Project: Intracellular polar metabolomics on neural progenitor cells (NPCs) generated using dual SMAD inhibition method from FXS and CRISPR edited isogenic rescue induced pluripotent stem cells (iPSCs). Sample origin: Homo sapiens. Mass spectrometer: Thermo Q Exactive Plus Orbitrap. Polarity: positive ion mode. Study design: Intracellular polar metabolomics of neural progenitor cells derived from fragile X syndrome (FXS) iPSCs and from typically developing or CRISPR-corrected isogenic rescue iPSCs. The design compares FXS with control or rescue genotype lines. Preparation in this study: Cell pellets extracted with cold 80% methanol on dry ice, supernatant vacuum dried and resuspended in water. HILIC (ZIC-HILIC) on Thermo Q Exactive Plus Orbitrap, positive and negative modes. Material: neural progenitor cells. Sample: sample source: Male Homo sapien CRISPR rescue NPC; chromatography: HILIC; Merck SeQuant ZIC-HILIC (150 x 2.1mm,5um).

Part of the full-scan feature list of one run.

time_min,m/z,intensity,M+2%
7.54,129.055,2.7e5,-
7.54,198.010,2.6e5,-
7.54,147.065,1.6e5,-
7.54,192.087,8.9e4,-
7.54,154.980,7.0e4,-
7.54,196.007,6.6e4,-
7.54,212.127,5.8e4,-
7.57,338.050,6.9e5,-
7.57,711.069,6.3e5,-
7.57,499.056,5.9e5,-
7.57,340.047,5.3e5,-
7.57,709.072,3.6e5,-
7.57,336.053,3.6e5,-
7.57,287.044,2.2e5,-
7.57,442.059,2.2e5,-
7.57,393.050,2.1e5,-
7.57,450.047,2.0e5,-
7.57,283.050,1.9e5,-
7.57,503.051,1.8e5,-
7.57,389.056,1.3e5,-
7.57,152.983,8.9e4,-
7.57,81.034,7.3e4,-
7.57,607.059,7.3e4,-
7.57,248.077,7.1e4,-
7.57,160.076,6.4e4,-
7.57,99.044,6.3e4,-
7.57,505.048,5.9e4,-
7.59,713.066,7.7e5,82
7.59,446.053,5.7e5,-
7.59,444.056,5.1e5,-
7.59,501.053,4.3e5,-
7.59,179.040,4.1e5,-
7.59,177.043,3.9e5,-
7.59,497.060,3.9e5,-
7.59,717.060,3.7e5,-
7.59,448.050,3.6e5,-
7.59,285.047,3.4e5,-
7.59,342.044,2.6e5,-
7.59,391.053,2.4e5,-
7.59,719.057,1.7e5,-
7.59,495.063,1.5e5,-
7.59,181.037,1.4e5,-
7.59,395.047,1.3e5,-
7.59,707.074,1.1e5,-
7.59,194.010,1.1e5,-
7.59,605.063,6.2e4,-
7.62,137.046,4.4e5,-
7.62,160.060,3.2e5,-
7.62,158.981,1.2e5,-
7.62,150.091,6.2e4,-
7.64,114.055,6.7e5,-
7.64,274.092,6.7e5,-
7.64,132.066,5.4e5,-
7.64,239.139,4.5e5,-
7.64,142.050,2.8e5,-
7.64,180.087,1.6e5,-
7.64,346.124,1.5e5,-
7.64,97.029,1.5e5,-
7.64,153.066,1.2e5,-
7.64,148.060,1.1e5,-
7.64,172.043,1.0e5,-
7.64,225.087,7.1e4,-
7.64,150.055,6.8e4,-
7.64,309.094,6.1e4,-
7.64,122.086,5.8e4,-
7.66,174.087,3.2e5,-
7.66,191.102,2.4e5,-
7.66,292.102,2.0e5,-
7.66,164.092,1.3e5,-
7.66,215.102,1.2e5,-
7.66,222.035,1.2e5,-
7.66,275.135,9.9e4,-
7.66,268.092,8.9e4,-
7.66,223.154,5.0e4,-
7.69,349.117,6.1e5,-
7.69,195.106,2.2e5,-
7.69,229.118,2.0e5,-
7.69,182.033,1.9e5,-
7.69,352.117,1.4e5,-
7.69,268.089,1.1e5,-
7.69,232.082,6.6e4,-
7.71,201.160,2.4e5,-
7.71,190.107,2.4e5,-
7.71,204.123,2.3e5,-
7.71,150.077,1.8e5,-
7.71,316.190,1.7e5,-
7.71,199.108,1.5e5,-
7.71,163.086,1.5e5,-
7.71,428.275,1.3e5,-
7.71,299.174,1.2e5,-
7.71,212.212,1.2e5,-
7.71,174.076,9.5e4,-
7.71,184.030,9.4e4,-
7.71,216.086,8.5e4,-
7.71,208.108,7.1e4,-
7.71,354.078,7.0e4,-
7.73,212.139,8.2e5,-
7.73,154.134,5.9e5,-
7.73,263.073,5.1e5,-
7.73,310.113,3.8e5,-
